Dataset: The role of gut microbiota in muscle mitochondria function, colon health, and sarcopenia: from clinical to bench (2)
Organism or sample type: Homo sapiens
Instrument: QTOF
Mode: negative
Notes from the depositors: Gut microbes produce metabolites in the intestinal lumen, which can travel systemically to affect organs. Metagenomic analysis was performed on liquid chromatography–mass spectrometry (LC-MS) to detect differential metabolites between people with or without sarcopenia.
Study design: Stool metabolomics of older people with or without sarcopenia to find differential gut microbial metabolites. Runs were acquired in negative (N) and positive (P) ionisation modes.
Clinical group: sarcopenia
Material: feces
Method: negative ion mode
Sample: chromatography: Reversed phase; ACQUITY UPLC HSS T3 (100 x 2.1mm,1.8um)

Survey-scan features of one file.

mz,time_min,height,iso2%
197.808,4.59,4.2e3,-
357.157,4.59,2.3e3,32
135.046,4.60,3.5e3,-
293.079,4.60,2.4e3,-
457.233,4.60,2.1e3,-
199.805,4.60,2.1e3,-
91.056,4.61,1.5e5,-
317.150,4.61,3.4e4,-
380.146,4.61,3.1e3,-
466.291,4.62,1.8e3,-
257.166,4.62,1.7e3,-
428.192,4.64,9.8e3,5
365.196,4.64,6.0e3,-
445.189,4.64,5.8e3,6
245.139,4.64,4.7e3,-
401.173,4.64,2.4e3,34
386.161,4.66,2.0e4,4
530.260,4.67,3.0e4,3
503.241,4.67,8.6e3,26
527.285,4.67,6.3e3,12
297.077,4.67,5.7e3,-
422.137,4.67,2.5e3,-
565.231,4.67,1.6e3,-
449.156,4.68,5.9e3,-
360.072,4.68,2.7e3,-
389.123,4.69,4.0e3,-
689.284,4.71,2.2e3,-
591.318,4.72,6.3e4,-
589.302,4.72,1.4e4,-
654.312,4.72,6.8e3,-
652.296,4.72,2.0e3,-
243.124,4.73,6.8e3,-
199.098,4.74,8.7e3,-
155.107,4.74,3.4e3,-
656.327,4.74,3.0e3,-
593.333,4.74,2.6e4,4
317.150,4.74,1.0e4,-
380.146,4.74,2.7e3,-
257.129,4.74,1.7e3,-
465.248,4.76,3.2e3,-
528.243,4.76,2.9e3,-
349.165,4.76,2.3e3,-
319.166,4.80,1.8e4,-
382.161,4.80,3.4e3,-
259.181,4.82,1.8e3,-
317.197,4.84,4.5e3,-
500.238,4.84,2.0e3,-
237.077,4.84,3.8e3,-
387.108,4.87,2.5e3,-
363.145,4.87,1.8e3,-
376.103,4.88,2.9e4,-
377.112,4.88,4.7e3,-
313.108,4.89,1.4e4,-
349.084,4.89,5.4e3,32
470.228,4.92,4.1e3,-
367.175,4.94,1.8e3,-
227.035,5.01,1.1e5,1
387.876,5.01,7.6e3,95
255.066,5.01,7.0e3,-
160.842,5.01,4.4e3,-
391.870,5.01,1.9e3,-
162.839,5.02,3.9e3,-
226.027,5.02,2.5e3,-
272.020,5.02,1.6e3,-
412.139,5.03,2.3e3,-
201.113,5.03,6.3e3,-
193.087,5.08,4.8e3,-
565.321,5.09,2.9e3,-
273.170,5.09,1.6e3,-
333.170,5.10,1.7e3,-
469.280,5.11,1.2e4,4
505.256,5.11,1.6e3,33
532.275,5.12,4.9e3,-
359.170,5.13,2.7e3,-
305.081,5.15,2.3e4,3
376.103,5.16,3.7e3,-
313.108,5.16,3.2e3,-
491.285,5.18,1.8e3,-
393.194,5.19,2.3e3,-
213.092,5.20,3.7e3,-
536.212,5.23,2.9e3,-
509.193,5.23,2.0e3,34
171.102,5.23,1.8e3,-
605.296,5.27,2.0e3,-
303.171,5.28,1.4e4,-
385.184,5.28,3.3e3,-
339.148,5.28,2.8e3,41
134.098,5.28,1.7e3,-
373.186,5.30,4.3e3,-
115.077,5.33,3.2e3,-
467.264,5.33,2.5e3,-
149.061,5.35,1.9e3,-
445.189,5.37,3.6e3,-
173.118,5.38,4.9e3,-
607.311,5.38,2.2e3,-
452.997,5.40,9.3e3,37
475.232,5.42,7.7e3,4
538.228,5.42,3.4e3,-
343.212,5.42,1.8e3,-
515.267,5.46,6.9e3,8
285.113,5.50,6.9e3,-
345.227,5.51,3.1e3,-
305.187,5.52,1.1e4,-
387.202,5.52,9.9e3,4
607.312,5.52,2.2e3,19
341.163,5.52,2.2e3,-
174.997,5.52,1.8e3,-
385.168,5.55,3.5e3,-
473.217,5.59,6.5e3,5
227.129,5.59,5.2e3,-
534.196,5.64,1.8e3,-
61.989,5.65,2.6e4,-
345.228,5.65,9.9e3,-
455.206,5.65,1.8e3,-
515.229,5.66,1.5e5,3
518.203,5.66,1.0e5,3
491.184,5.66,7.6e4,25
466.265,5.66,3.7e3,-
616.047,5.66,2.5e3,102
209.949,5.66,1.8e3,-
403.269,5.67,8.2e3,-
442.189,5.68,2.3e3,-
311.092,5.70,4.8e3,-
374.087,5.70,4.1e3,-
440.275,5.71,2.9e3,-
413.256,5.71,2.4e3,31
534.196,5.72,1.9e3,-
471.201,5.73,3.1e3,-
204.100,5.75,2.5e4,-
409.222,5.77,7.4e3,-
219.845,5.79,4.1e3,-
242.176,5.80,4.6e3,-
405.284,5.83,4.2e3,-
360.109,5.85,4.0e4,2
297.113,5.85,2.4e4,2
333.089,5.85,1.0e4,27
411.105,5.85,3.4e3,-
457.953,5.85,1.7e3,-
517.243,5.86,8.7e3,5
407.279,5.86,3.0e3,-
493.199,5.87,7.3e3,29
520.218,5.87,6.7e3,7
513.341,5.87,1.9e3,-
471.241,5.90,3.7e3,-
381.191,5.92,3.8e3,-
221.843,5.94,2.7e3,-
487.236,5.97,6.7e3,-
301.201,5.99,6.5e3,-
385.168,6.01,1.8e3,-
199.805,6.01,3.3e3,-
464.301,6.01,2.8e3,-
255.822,6.02,3.1e3,-
229.144,6.05,8.8e3,-
187.134,6.05,5.1e3,-
469.225,6.05,1.9e3,-
185.118,6.05,1.7e3,-
459.239,6.08,8.9e4,2
522.234,6.08,3.6e4,3
495.214,6.08,7.1e3,26
620.078,6.08,1.9e3,91
919.482,6.08,1.8e3,-
465.249,6.11,4.7e4,3
528.244,6.11,8.1e3,6
421.258,6.11,6.9e3,-
517.244,6.12,1.2e5,3
580.239,6.12,2.0e4,4
257.082,6.12,2.8e3,-
1035.492,6.12,2.4e3,-
411.238,6.13,2.5e3,-
615.210,6.13,2.0e3,-
161.036,6.17,5.6e3,-
301.155,6.20,4.8e3,-
551.204,6.21,6.6e3,28
629.219,6.21,2.4e3,-
613.195,6.21,2.1e3,-
515.228,6.22,8.4e4,3
578.224,6.22,6.7e4,3
676.068,6.22,3.4e3,95
1031.461,6.22,3.3e3,21
415.215,6.23,2.0e3,-
463.232,6.27,2.1e3,-
257.819,6.34,3.0e3,-
195.811,6.44,6.1e3,-
551.303,6.52,1.2e4,-
469.226,6.53,1.2e4,-
471.241,6.56,1.4e4,-
404.275,6.58,1.8e3,-
401.301,6.59,2.2e3,-
197.808,6.62,6.7e3,-
497.347,6.68,8.6e3,7
239.059,6.68,2.7e3,-
473.302,6.69,4.7e3,30
223.028,6.69,2.6e3,-
500.321,6.69,2.1e3,-
407.279,6.70,4.0e3,-
375.184,6.74,6.3e3,7
201.149,6.74,5.8e3,-
199.133,6.74,1.8e3,-
477.204,6.78,1.2e4,25
61.989,6.78,7.8e3,-
